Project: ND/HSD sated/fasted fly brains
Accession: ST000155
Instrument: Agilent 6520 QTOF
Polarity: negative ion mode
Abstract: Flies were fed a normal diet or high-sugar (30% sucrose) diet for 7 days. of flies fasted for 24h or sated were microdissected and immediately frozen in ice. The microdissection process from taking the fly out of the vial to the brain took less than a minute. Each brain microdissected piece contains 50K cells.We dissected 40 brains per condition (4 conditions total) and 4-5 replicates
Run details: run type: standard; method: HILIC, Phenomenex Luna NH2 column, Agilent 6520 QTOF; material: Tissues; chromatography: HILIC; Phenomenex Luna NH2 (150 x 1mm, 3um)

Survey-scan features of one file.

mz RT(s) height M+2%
550.506 1449 7.2e3 -
529.527 1449 6.5e3 -
673.063 1449 5.3e3 13
399.099 1449 4.1e3 -
336.028 1449 4.0e3 -
461.054 1449 4.0e3 -
1006.029 1449 3.7e3 34
559.511 1449 3.3e3 -
344.033 1449 2.4e3 -
211.000 1449 2.3e3 -
380.545 1449 2.3e3 -
357.089 1449 1.8e3 -
315.023 1450 2.8e3 -
463.525 1450 2.6e3 -
272.957 1450 2.4e3 -
424.025 1450 1.9e3 -
541.501 1451 5.6e3 -
551.506 1451 2.7e3 -
461.522 1452 3.3e3 -
530.029 1452 3.1e3 -
509.516 1452 2.8e3 -
589.494 1452 2.0e3 -
1024.040 1452 1.9e3 -
744.082 1453 9.0e3 -
415.048 1453 3.1e3 -
453.537 1453 2.4e3 -
252.923 1454 1.8e3 -
291.083 1455 5.1e3 -
371.538 1456 8.6e3 -
383.052 1456 3.3e3 -
766.107 1457 7.0e3 -
258.921 1458 3.4e3 -
552.816 1458 2.1e3 -
270.878 1459 2.9e3 -
372.864 1459 2.3e3 27
371.868 1459 2.1e3 -
382.551 1460 1.1e4 -
166.023 1460 2.8e3 -
413.826 1460 2.1e3 -
414.871 1461 3.4e3 -
214.914 1461 1.9e3 -
210.921 1463 3.6e3 -
286.913 1464 4.4e3 -
184.986 1472 4.9e3 -
258.923 1483 3.6e3 -
191.020 1487 4.5e3 -
270.882 1487 2.8e3 -
132.936 1491 2.9e3 -
192.903 1500 3.2e3 -
194.936 1500 1.8e3 -
194.904 1501 1.8e3 -
286.912 1506 7.7e3 -
414.865 1506 2.5e3 -
258.921 1509 4.4e3 -
208.934 1514 5.3e3 -
270.881 1514 3.7e3 -
186.974 1514 2.4e3 -
364.889 1536 2.7e3 -
406.542 1540 1.9e3 -
136.937 1542 1.4e4 -
192.903 1544 3.0e3 -
155.947 1545 6.6e3 -
414.866 1545 2.4e3 -
288.909 1552 3.6e3 -
550.767 1554 2.3e3 -
490.801 1555 3.5e3 -
210.921 1558 4.8e3 -
196.904 1558 1.9e3 -
173.958 1560 9.4e3 -
172.958 1561 8.5e4 -
534.809 1571 6.5e3 -
536.807 1572 2.1e3 -
476.840 1574 4.3e3 -
396.865 1575 1.6e4 -
457.831 1575 2.0e3 -
474.842 1577 1.4e4 -
414.872 1577 4.5e3 -
372.865 1577 3.9e3 -
354.958 1577 2.1e3 -
336.898 1578 1.6e4 -
174.955 1578 8.7e3 -
352.858 1578 7.7e3 -
312.897 1578 5.0e3 -
395.868 1578 3.8e3 -
354.856 1578 2.1e3 -
432.831 1578 1.9e3 -
390.867 1578 1.9e3 -
291.083 1579 7.6e3 -
456.832 1579 4.9e3 -
398.863 1579 3.9e3 -
584.965 1579 2.0e3 -
603.912 1580 3.8e3 23
799.885 1580 2.2e3 34
565.954 1581 2.4e4 10
543.944 1581 2.0e4 13
661.943 1581 1.1e4 14
503.998 1581 5.8e3 -
625.922 1581 4.2e3 16
721.909 1581 4.0e3 19
338.896 1581 3.2e3 -
578.816 1581 2.7e3 -
408.011 1581 2.7e3 -
505.988 1582 2.3e5 3
426.022 1582 4.5e4 3
547.944 1582 2.8e4 9
292.891 1582 2.6e4 -
643.931 1582 9.1e3 13
583.965 1582 8.9e3 -
234.921 1582 6.5e3 -
337.898 1582 4.4e3 -
448.004 1582 2.7e3 -
252.923 1582 2.5e3 -
739.918 1582 2.4e3 -
703.898 1582 2.3e3 -
587.939 1582 2.1e3 -
527.969 1583 7.5e3 -
475.841 1583 5.5e3 -
294.889 1583 5.4e3 -
158.925 1583 3.1e3 -
518.849 1583 2.3e3 -
330.902 1583 1.9e3 -
346.056 1584 1.8e3 -
473.845 1585 3.7e3 -
412.824 1587 5.6e3 -
335.902 1587 4.6e3 -
535.808 1587 2.6e3 -
552.813 1588 2.4e3 -
194.905 1591 2.0e3 -
192.903 1598 2.6e3 -
210.921 1605 4.4e3 -
165.019 1607 3.9e4 -
77.041 1607 3.0e3 -
476.840 1607 2.0e3 -
121.030 1611 4.0e4 -
166.023 1614 3.8e3 -
196.904 1619 2.1e3 -
370.868 1621 9.8e3 -
338.897 1621 2.6e3 -
293.891 1622 5.6e3 -
156.945 1622 5.1e3 -
154.947 1623 5.6e4 -
274.881 1623 4.2e3 -
258.921 1626 3.7e3 -
371.868 1628 2.9e3 -
310.902 1629 1.2e4 -
225.011 1629 1.2e4 -
430.835 1630 4.6e3 -
353.858 1632 2.2e3 -
235.182 1633 2.4e3 -
314.025 1633 2.1e3 -
311.902 1634 3.0e3 -
122.032 1635 3.0e3 -
196.904 1636 2.1e3 -
137.936 1636 2.0e3 -
214.914 1637 3.2e3 17
176.045 1638 2.1e3 -
232.925 1639 3.8e4 -
233.924 1639 6.7e3 -
521.982 1644 2.1e3 -
210.926 1645 5.5e3 -
281.249 1646 2.4e3 -
414.867 1648 1.8e3 -
248.972 1649 1.6e4 -
337.898 1650 2.4e3 -
255.233 1653 5.8e3 -
364.889 1656 5.2e3 -
283.264 1658 3.0e3 -
288.909 1666 6.1e3 -
270.885 1668 1.9e3 -
286.912 1672 1.3e4 -
366.886 1672 2.6e3 -
287.911 1673 2.5e3 -
270.882 1679 2.1e3 -
208.934 1680 9.5e3 -
235.181 1686 1.8e3 -
210.928 1704 5.0e3 -
534.808 1775 1.8e3 -
293.891 1790 2.1e3 -
210.927 1809 3.5e3 -
210.929 1844 2.8e3 -
233.924 1885 2.8e3 -
364.889 1886 2.3e3 -
210.927 1933 3.3e3 -
285.098 1935 1.9e3 -
352.860 1945 1.8e3 -
285.097 1959 2.1e3 -
247.043 1959 2.0e3 -
176.045 1962 2.6e3 -
285.100 1967 2.1e3 -
208.071 2016 1.8e3 -
247.042 2017 1.8e3 -
234.922 2026 2.0e3 -
208.072 2047 1.8e3 -
255.235 2050 2.9e3 -
247.043 2112 2.1e3 -
249.021 2115 1.8e3 -
208.070 2159 2.0e3 -
283.264 2165 1.8e3 -
234.922 2166 2.1e3 -
